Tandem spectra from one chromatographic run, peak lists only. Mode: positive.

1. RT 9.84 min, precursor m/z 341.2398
175.8196	48
236.9451	82
281.1513	66
284.3050	52
301.2373	92
313.2081	100
323.2305	72
338.7202	52
339.1522	48
339.2318	61

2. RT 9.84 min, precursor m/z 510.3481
175.0372	19
221.0943	16
256.1796	15
304.1752	17
419.2183	17
449.8100	19
507.3236	22
507.3713	16
507.8418	17
510.3444	100

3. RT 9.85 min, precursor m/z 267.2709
147.0765	68
170.9696	73
203.1417	98
205.7895	68
216.9091	98
218.9380	100
223.1428	95
225.9114	83
238.1471	77
265.1612	73

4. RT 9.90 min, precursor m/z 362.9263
226.9552	100
300.8840	72
331.2722	47
333.2263	34
337.8788	43
337.9044	43
342.2986	34
343.1675	29
359.2461	38
361.2773	37

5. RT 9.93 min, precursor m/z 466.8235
244.9035	64
265.9809	63
266.9614	64
332.9571	63
354.2723	100
379.8331	63
380.8566	69
422.8586	72
424.1683	75
465.2232	86

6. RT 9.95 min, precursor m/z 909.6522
186.1223	22
533.2745	21
596.1929	22
713.3600	18
714.7047	22
727.6785	19
822.2359	18
825.3185	20
862.6778	22
909.6538	100

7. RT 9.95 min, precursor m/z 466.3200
221.1356	16
302.0178	16
324.8634	17
332.1994	22
360.2571	14
417.9892	21
455.8243	20
463.7996	18
464.3163	31
466.3158	100

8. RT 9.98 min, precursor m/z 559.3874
220.9371	52
226.9553	56
288.9265	56
312.8768	45
376.9212	44
407.8565	63
480.8070	53
513.2427	54
543.1573	46
559.3804	100

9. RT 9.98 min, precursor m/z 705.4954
341.2390	98
424.7905	64
472.9154	80
505.2312	62
574.1908	71
601.2144	100
606.7721	56
634.8287	80
642.7410	64
661.7480	58

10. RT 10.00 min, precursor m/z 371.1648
134.9969	35
323.2514	58
330.2476	37
336.7637	48
341.2355	34
351.2829	44
359.1811	35
368.4286	100
369.2509	37
371.1674	63

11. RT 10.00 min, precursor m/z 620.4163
180.0694	51
334.3918	49
417.9557	49
421.7130	52
579.4590	57
601.1455	54
614.5665	53
617.4244	100
618.4333	49
620.4077	61

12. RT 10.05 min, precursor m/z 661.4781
288.9283	82
305.8810	82
316.8515	85
334.8478	100
465.7898	85
558.7652	72
596.7715	83
597.7965	83
604.4537	100
659.4459	80

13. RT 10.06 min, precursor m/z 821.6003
332.2898	11
593.3452	12
630.6966	10
655.7249	11
663.6890	10
692.9128	16
716.7314	10
718.6923	10
819.5668	12
821.5963	100

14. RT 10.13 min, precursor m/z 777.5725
139.0858	11
159.1054	10
181.0643	11
234.0823	10
330.2560	10
495.2924	15
532.3110	11
532.8297	12
573.2823	11
777.5684	100

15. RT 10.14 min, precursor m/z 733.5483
312.8776	15
474.8390	21
489.7990	21
579.2504	19
641.7994	21
642.7728	16
667.0660	15
687.8242	23
700.4896	21
733.5418	100

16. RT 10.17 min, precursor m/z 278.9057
196.1108	26
204.9740	26
205.1051	28
223.0000	27
236.0459	33
254.0638	26
254.9586	32
270.9354	26
277.1405	29
278.9036	100

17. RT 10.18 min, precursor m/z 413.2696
171.1228	6
225.1554	6
264.2418	6
300.8921	6
301.1380	9
301.8796	6
332.0400	6
371.1669	9
411.3027	8
413.2670	100

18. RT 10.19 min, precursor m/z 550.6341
226.9556	44
241.9214	39
354.1338	38
382.1585	50
386.1972	35
510.4940	51
525.2398	37
537.4946	49
548.8506	35
550.6316	100

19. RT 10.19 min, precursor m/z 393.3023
110.9875	22
121.0301	29
149.0242	100
150.0265	41
167.0377	33
187.9911	24
221.9408	25
323.2201	23
385.9237	21
388.6910	25

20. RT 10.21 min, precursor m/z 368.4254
164.9151	45
181.0428	62
253.9117	36
284.8718	38
301.9040	41
302.8897	50
322.1591	52
331.7721	47
343.9123	36
368.4272	100

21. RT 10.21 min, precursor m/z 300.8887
162.9212	51
194.9067	67
199.1305	93
212.2358	58
215.8907	87
250.1952	69
252.9081	73
256.8709	100
297.0921	69
298.9101	76

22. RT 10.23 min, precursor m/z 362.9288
149.0266	25
158.9654	18
219.1021	24
226.9527	100
282.8709	19
300.8841	50
301.8930	21
342.2353	22
359.2542	20
361.2350	19

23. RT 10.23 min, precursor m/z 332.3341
97.0472	12
99.9190	69
197.9726	42
212.9139	54
227.9031	81
240.2658	79
261.1403	69
308.9105	100
330.2118	56

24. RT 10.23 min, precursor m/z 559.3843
202.0512	66
220.9489	44
251.0542	48
251.1173	44
288.9287	79
312.8838	48
376.8857	100
417.2407	55
466.8568	44
487.5334	52

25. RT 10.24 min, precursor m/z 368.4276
218.8902	21
240.9229	19
247.2430	19
280.9007	36
315.2595	19
318.7546	19
322.8570	21
343.9115	22
366.1507	19
368.4252	100

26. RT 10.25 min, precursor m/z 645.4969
244.8936	22
256.0803	27
311.8502	22
413.2726	25
444.8707	22
571.0445	21
574.7958	24
602.8293	22
642.4243	30
645.4958	100

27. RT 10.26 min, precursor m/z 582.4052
217.1281	61
312.8661	59
378.8367	62
487.8216	62
498.8005	68
500.7925	63
502.7706	66
517.8803	58
549.8290	61
582.4052	100

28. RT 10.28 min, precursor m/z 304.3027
212.2361	9
215.0211	17
218.9381	9
220.9438	13
245.8948	12
258.9474	16
260.1202	18
274.9435	8
281.8960	15
304.3014	100

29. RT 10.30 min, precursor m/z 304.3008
200.9087	26
203.1250	26
212.0856	23
212.2349	52
218.9316	24
255.1117	21
263.9193	20
266.9133	30
272.1869	33
304.3018	100

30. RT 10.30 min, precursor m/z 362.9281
158.9661	87
226.9564	100
278.9054	36
279.8662	34
300.8903	50
301.8805	38
335.1760	30
341.2331	39
360.3299	36
361.2328	39

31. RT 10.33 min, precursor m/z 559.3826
142.1590	40
288.9331	42
326.9139	40
354.9430	40
376.8804	53
398.8898	48
498.8286	43
535.8548	40
557.4437	100
559.3859	94

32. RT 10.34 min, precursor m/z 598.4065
165.0863	92
173.1557	78
206.0948	78
241.9186	82
347.7887	80
414.9536	78
422.8671	80
550.2971	92
564.8417	86
596.4218	100

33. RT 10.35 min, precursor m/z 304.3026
196.9864	11
212.2360	17
213.2411	11
219.9572	12
220.9376	12
233.9848	12
257.8984	12
260.1776	14
281.1514	12
304.2982	100

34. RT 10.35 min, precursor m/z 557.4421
240.9203	29
259.1168	24
288.9214	38
330.8923	23
468.8435	23
548.1901	25
554.3749	24
554.8700	38
555.3287	22
557.4404	100

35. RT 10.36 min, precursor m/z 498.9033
135.0505	44
226.9509	100
299.0253	48
322.8681	37
363.2496	37
390.8548	37
496.3094	73
496.5788	47
496.8248	76
497.3157	44

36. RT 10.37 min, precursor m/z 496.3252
226.9551	100
275.1015	50
288.9622	44
303.8911	50
382.8275	56
384.8387	44
452.8277	55
454.3187	53
455.1288	51
459.2752	45

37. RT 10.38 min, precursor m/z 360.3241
158.9642	100
220.9348	38
226.9556	22
247.8790	32
268.3120	28
292.8940	25
320.9040	21
340.8641	35
358.2552	24
358.3575	29

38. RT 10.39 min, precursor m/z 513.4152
280.8925	25
327.1513	27
335.8422	25
369.2944	26
381.2885	23
418.8644	23
466.7948	24
510.3412	25
510.8430	39
513.4182	100

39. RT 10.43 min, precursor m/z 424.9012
129.9927	63
222.9142	61
240.9168	60
288.9142	100
308.9043	84
357.1529	78
360.8518	67
373.2716	78
379.8017	65
404.8738	59

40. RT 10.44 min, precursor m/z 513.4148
206.0401	13
206.2343	16
242.9231	13
381.2993	15
443.3105	14
468.8241	24
510.3470	25
510.8506	20
511.8051	15
513.4145	100

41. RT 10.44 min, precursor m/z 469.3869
226.9468	92
265.9678	92
298.8769	100
351.0560	80
402.7953	98
415.4268	76
421.0726	88
466.2223	86
467.1891	90
469.3886	100

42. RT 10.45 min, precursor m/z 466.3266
226.9553	76
240.9291	67
242.0511	67
265.9578	82
309.1588	69
321.8516	100
332.6669	84
340.8791	73
421.8280	80
464.4398	69

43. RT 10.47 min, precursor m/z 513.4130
158.9647	18
226.9525	34
260.9381	21
306.8622	19
371.1690	19
441.1833	19
468.4154	21
510.8524	21
511.2560	23
513.4117	100

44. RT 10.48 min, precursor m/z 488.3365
172.1128	43
352.8921	41
362.9232	44
371.1805	49
376.8934	55
389.2086	47
398.8745	100
412.8367	45
470.8032	44
486.3402	42

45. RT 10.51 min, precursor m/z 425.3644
215.1067	45
216.1074	18
222.9043	43
262.9024	17
288.9185	27
305.1409	18
308.9019	22
363.8607	30
385.1825	37
425.3604	100

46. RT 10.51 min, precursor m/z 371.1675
258.8931	28
282.8151	25
341.2439	25
346.9292	25
360.8849	23
368.4235	100
369.2871	24
369.4171	43
369.4415	31
371.1625	84

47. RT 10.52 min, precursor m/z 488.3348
158.9611	89
174.8692	66
222.9142	64
223.9042	71
240.9252	100
331.8958	64
376.8881	100
377.0829	74
444.8927	57
485.3786	89

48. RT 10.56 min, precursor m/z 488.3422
109.0704	40
240.9284	100
251.0645	42
262.9054	40
394.8328	51
418.8646	40
444.8703	42
477.3389	45
485.1244	42
486.3807	55

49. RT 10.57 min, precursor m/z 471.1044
172.1158	23
226.9470	36
265.9577	49
322.8559	20
373.9376	26
383.2680	21
422.8025	21
428.1708	19
469.3897	100
471.1026	29

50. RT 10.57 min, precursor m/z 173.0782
141.0254	50
157.3542	56
173.0755	100

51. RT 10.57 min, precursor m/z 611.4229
222.0804	42
236.1440	40
269.9500	38
281.0516	34
389.9003	42
393.1825	37
423.2887	36
548.7542	52
608.9315	34
611.4278	100

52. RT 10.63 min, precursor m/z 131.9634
103.9615	27
110.8892	50
130.1605	100

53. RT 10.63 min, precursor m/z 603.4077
273.2112	22
338.8376	25
339.2038	26
401.9465	32
470.8773	22
514.7907	22
557.8206	26
558.7511	27
601.4579	35
603.4059	100

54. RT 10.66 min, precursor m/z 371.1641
107.9682	29
132.9808	31
158.9677	23
170.1359	24
238.1534	30
284.8188	24
306.8998	26
368.4276	100
369.3062	27
369.3904	33

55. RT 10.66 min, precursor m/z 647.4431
274.9006	41
322.8669	54
330.8784	42
330.9543	44
362.9356	50
397.9256	41
446.8213	41
537.8094	45
629.1061	42
647.4342	100

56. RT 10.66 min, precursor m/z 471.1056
127.0484	29
158.9652	29
172.1178	45
247.1439	32
265.9639	45
270.0287	30
286.0420	29
359.8767	30
469.3910	91
471.1005	100

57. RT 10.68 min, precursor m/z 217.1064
200.9310	20
213.0921	5
215.1264	8
217.1057	100

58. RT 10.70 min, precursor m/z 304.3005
107.9681	13
112.8796	14
212.2405	22
218.9384	12
234.9143	11
235.1491	10
264.9092	11
284.2992	16
297.1238	13
304.3003	100

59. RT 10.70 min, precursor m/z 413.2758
158.9679	76
300.8839	80
343.9096	78
345.2350	80
346.8867	80
357.1469	82
386.8868	84
389.1709	84
411.3058	100
411.4799	80

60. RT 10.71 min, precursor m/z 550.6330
300.8794	25
371.8605	22
393.8738	21
433.1466	19
436.8385	18
444.3070	20
547.3630	24
548.3314	30
548.8438	24
550.6316	100

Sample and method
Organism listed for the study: Montastraea annularis
MS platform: maXis
Method: maXis
Title: M annularis microbial community isolates
